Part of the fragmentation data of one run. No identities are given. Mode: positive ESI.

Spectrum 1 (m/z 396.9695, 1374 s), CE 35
218.071 100 / 216.005 52 / 211.000 50 / 370.897 50 / 192.989 40 /
234.016 30 / 86.889 22 / 86.869 20 / 66.915 19 / 353.060 17 /
75.960 17

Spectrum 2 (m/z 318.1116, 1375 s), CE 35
313.106 100 / 290.090 75 / 295.096 71 / 248.044 47 / 254.033 27 /
270.064 22 / 288.075 19 / 272.080 19 / 272.044 14 / 230.033 11 /
216.072 11 / 219.017 10 / 318.112 9 / 268.048 9 / 201.007 7 /
216.085 4 / 286.060 4 / 128.055 4 / 294.937 3 / 268.945 3 /
277.086 2 / 146.066 2

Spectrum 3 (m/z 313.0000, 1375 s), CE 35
176.026 100 / 217.193 71 / 158.015 60 / 134.999 51 / 286.907 50 /
153.010 47 / 304.916 46 / 199.042 43 / 91.055 37 / 289.926 32 /
307.938 25 / 271.930 18 / 301.978 17 / 149.024 15 / 181.031 14 /
281.276 13 / 71.036 12 / 84.876 11 / 105.046 11 / 82.883 11

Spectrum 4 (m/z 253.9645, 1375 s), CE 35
212.938 100 / 230.949 95 / 248.947 57 / 253.965 11 / 100.004 4 /
66.920 4

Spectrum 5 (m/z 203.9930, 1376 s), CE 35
154.998 100 / 178.014 64 / 173.009 29 / 180.909 11 / 198.919 7 /
136.987 6 / 160.003 5 / 198.988 4 / 180.977 4 / 196.025 4 /
180.991 3 / 59.027 3 / 194.168 2 / 178.987 2 / 160.013 2 /
142.896 2 / 176.821 2 / 174.864 2 / 73.095 2

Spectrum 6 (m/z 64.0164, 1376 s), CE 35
54.317 100 / 51.380 100 / 52.442 94

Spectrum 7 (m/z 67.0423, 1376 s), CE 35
67.042 100 / 64.130 81

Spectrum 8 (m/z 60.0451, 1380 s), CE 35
60.045 100 / 60.081 1

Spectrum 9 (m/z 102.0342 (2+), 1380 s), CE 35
97.008 100 / 60.958 72 / 79.018 24 / 56.966 19 / 74.097 17 /
120.024 16 / 74.061 14 / 88.024 13 / 78.998 9 / 67.511 7 /
58.066 6 / 120.033 6 / 57.071 5 / 76.516 4 / 59.061 4 /
90.526 4 / 56.050 2 / 70.075 2 / 72.081 2 / 58.423 2

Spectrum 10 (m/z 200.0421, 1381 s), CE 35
177.026 100 / 194.987 53 / 154.010 51 / 136.000 49 / 150.977 45 /
159.016 42 / 176.980 20 / 132.966 20 / 168.987 14 / 152.974 12 /
153.010 11 / 134.013 11 / 69.071 10 / 176.952 10 / 134.999 9 /
176.988 9 / 176.026 9 / 158.979 8 / 153.973 7 / 200.042 7 /
113.108 6 / 173.992 6 / 149.091 6 / 75.895 5

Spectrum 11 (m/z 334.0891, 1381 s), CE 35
288.057 100 / 306.068 82 / 286.042 11 / 311.072 9 / 304.052 6 /
310.919 5 / 303.037 5 / 69.886 5 / 192.084 5 / 181.906 4 /
199.960 4 / 136.886 4

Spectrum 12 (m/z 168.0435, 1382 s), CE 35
145.028 100 / 102.022 76 / 120.033 66 / 163.038 34 / 122.012 27 /
140.022 16 / 168.044 8 / 84.012 6 / 163.020 4 / 143.048 3 /
125.038 3 / 119.036 3 / 100.025 3 / 101.025 3 / 127.017 3 /
144.031 3

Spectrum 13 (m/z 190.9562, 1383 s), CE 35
190.956 100 / 103.871 2 / 88.990 2 / 70.896 2

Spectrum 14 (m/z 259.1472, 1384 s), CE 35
212.989 100 / 212.977 71 / 236.005 66 / 235.992 59 / 209.968 45 /
253.980 35 / 230.999 18 / 194.978 16 / 247.077 16 / 114.979 15 /
79.908 15 / 133.126 14 / 210.165 14 / 125.165 14 / 133.149 13

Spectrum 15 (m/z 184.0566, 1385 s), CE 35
156.008 100 / 137.997 87 / 161.041 64 / 179.024 50 / 117.051 44 /
155.007 44 / 161.013 37 / 135.061 35 / 118.035 31 / 136.045 28 /
136.996 26 / 143.030 23 / 179.051 22 / 161.059 17 / 100.025 10 /
178.023 9 / 143.048 8 / 178.934 6 / 138.043 6 / 184.057 6 /
119.987 6 / 135.999 5 / 154.010 5 / 160.012 5 / 160.923 4 /
179.070 4 / 153.009 4 / 120.033 4 / 72.081 4 / 66.945 3 /
112.998 3 / 135.128 3 / 116.926 3 / 135.979 3

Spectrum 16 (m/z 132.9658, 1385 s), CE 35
72.081 100 / 89.108 23 / 105.070 22

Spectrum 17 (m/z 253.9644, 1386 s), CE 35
230.949 100 / 212.938 83 / 248.947 57 / 214.043 49 / 253.964 8 /
188.049 5 / 95.906 4

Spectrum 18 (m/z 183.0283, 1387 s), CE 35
155.007 100 / 136.996 81 / 178.023 48 / 160.012 30 / 154.010 5 /
136.000 4 / 118.986 4 / 153.009 3 / 183.029 3 / 134.999 2 /
160.063 2

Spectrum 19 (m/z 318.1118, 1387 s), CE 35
313.106 100 / 290.090 78 / 295.096 68 / 248.044 39 / 254.033 20 /
270.064 19 / 272.080 17 / 272.044 14 / 288.075 14 / 230.033 12 /
219.017 10 / 268.048 9 / 318.112 7 / 201.006 5 / 268.947 4 /
286.060 4 / 128.056 4 / 277.086 3 / 293.082 3 / 206.934 2 /
283.935 2 / 146.066 2

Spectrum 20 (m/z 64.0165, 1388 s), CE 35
64.019 100 / 56.816 97 / 54.408 83

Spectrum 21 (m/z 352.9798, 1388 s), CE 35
214.866 100 / 211.000 89 / 234.016 81 / 216.005 81 / 192.990 73 /
214.879 44 / 239.022 31 / 326.886 27 / 301.976 22 / 277.942 14 /
116.093 14 / 77.870 14 / 83.098 13 / 83.095 12 / 60.026 12

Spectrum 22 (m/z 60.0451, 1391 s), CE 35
60.045 100 / 60.082 1

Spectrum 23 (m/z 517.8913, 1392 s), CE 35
218.749 100 / 159.010 28 / 266.958 27 / 147.083 24 / 271.913 24 /
270.792 22 / 432.166 21 / 304.828 21 / 239.173 20 / 129.896 20 /
319.985 20 / 138.126 19 / 82.018 17

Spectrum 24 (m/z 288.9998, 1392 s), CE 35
192.989 100 / 213.999 67 / 270.929 51 / 69.961 47 / 133.977 44 /
165.012 44 / 123.143 44 / 72.928 44 / 111.121 43 / 66.000 40 /
98.118 40

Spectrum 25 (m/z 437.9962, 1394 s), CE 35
274.959 100 / 67.008 27 / 207.838 25 / 91.000 25 / 150.914 22 /
227.006 22

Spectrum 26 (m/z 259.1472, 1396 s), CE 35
212.989 100 / 212.976 54 / 209.968 50 / 236.005 39 / 235.992 37 /
253.979 28 / 191.958 21 / 68.969 16 / 254.016 15 / 194.978 14 /
203.006 13 / 79.919 13 / 228.938 13 / 66.050 12 / 112.893 11

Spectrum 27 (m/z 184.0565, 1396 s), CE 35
156.008 100 / 161.041 74 / 137.997 73 / 179.024 45 / 155.007 39 /
117.051 38 / 135.062 36 / 118.035 33 / 136.046 28 / 161.013 28 /
136.997 28 / 179.051 25 / 143.030 20 / 143.049 14 / 100.025 11 /
178.023 10 / 154.010 8 / 178.933 8 / 160.012 7 / 136.000 5 /
119.987 5 / 179.070 5 / 120.014 4 / 120.032 4 / 138.043 3 /
184.057 3 / 75.980 3 / 132.968 2 / 77.073 2

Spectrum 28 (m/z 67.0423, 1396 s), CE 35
67.042 100 / 57.697 82 / 55.993 76 / 55.042 69

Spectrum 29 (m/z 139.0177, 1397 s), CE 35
56.966 100 / 116.002 54 / 134.013 40 / 97.992 32 / 104.123 14 /
62.061 13

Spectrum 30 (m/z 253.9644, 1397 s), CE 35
230.949 100 / 212.938 91 / 248.947 59 / 214.049 58 / 136.062 4 /
64.942 3

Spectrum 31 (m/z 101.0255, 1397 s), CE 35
101.025 100 / 59.061 65 / 59.962 53 / 56.050 25 / 55.055 21

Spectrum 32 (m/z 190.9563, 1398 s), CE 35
190.956 100 / 189.106 2 / 104.082 2 / 103.862 2 / 54.979 2 /
67.938 2

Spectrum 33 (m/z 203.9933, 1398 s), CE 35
154.998 100 / 178.014 67 / 173.009 38 / 180.909 14 / 198.920 12 /
180.978 5 / 160.004 5 / 136.988 4 / 160.012 4 / 180.993 3 /
136.996 3 / 196.025 3 / 198.988 3 / 201.030 3 / 161.042 3 /
70.910 3

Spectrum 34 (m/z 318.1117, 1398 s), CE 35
313.106 100 / 290.090 79 / 295.096 69 / 248.044 42 / 254.033 23 /
270.064 19 / 272.080 18 / 288.075 17 / 272.044 13 / 230.033 12 /
268.049 10 / 201.007 8 / 219.017 8 / 318.112 8 / 128.056 4 /
286.059 4 / 206.933 2 / 268.946 2 / 294.936 2

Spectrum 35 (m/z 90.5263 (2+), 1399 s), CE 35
72.081 100 / 56.966 43 / 67.511 18 / 76.516 18 / 79.018 13 /
73.085 11 / 88.023 8 / 85.521 5 / 113.169 5 / 70.066 4 /
110.833 4 / 69.873 4 / 72.749 4 / 87.372 4 / 75.970 4 /
101.152 4 / 83.461 4 / 113.741 4 / 60.608 3 / 93.337 3 /
57.232 3

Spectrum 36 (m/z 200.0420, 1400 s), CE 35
177.026 100 / 154.010 64 / 150.977 56 / 136.000 55 / 194.987 52 /
159.016 46 / 132.966 27 / 134.999 16 / 176.980 14 / 176.025 13 /
168.987 13 / 153.009 12 / 200.042 10 / 134.012 10 / 135.992 10 /
152.974 9 / 117.981 7 / 176.989 7 / 170.985 6 / 134.964 6 /
173.992 6 / 158.015 6 / 178.005 6 / 99.971 6 / 66.967 5 /
153.119 5 / 62.061 4 / 70.962 4

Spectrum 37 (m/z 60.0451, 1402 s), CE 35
60.045 100 / 60.081 1

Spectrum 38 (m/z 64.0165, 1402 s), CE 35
52.826 100 / 57.199 93 / 53.902 86 / 53.779 86 / 52.738 83 /
55.085 81 / 55.493 80

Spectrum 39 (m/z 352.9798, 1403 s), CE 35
192.990 100 / 216.006 91 / 234.016 85 / 211.000 73 / 326.885 41 /
239.021 31 / 330.069 20 / 79.041 15

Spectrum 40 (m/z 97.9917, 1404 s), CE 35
56.966 100

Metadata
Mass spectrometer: Q Exactive
Sample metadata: latitude and longitude as deposited: 48.15 N, 123.01 W; treatment: unamended control (no labelled homarine); material: marine particulate matter on filter; method: HILIC positive mode DDA; setting: Puget Sound seawater, 8 m depth, summer; time: 0 hours
Study: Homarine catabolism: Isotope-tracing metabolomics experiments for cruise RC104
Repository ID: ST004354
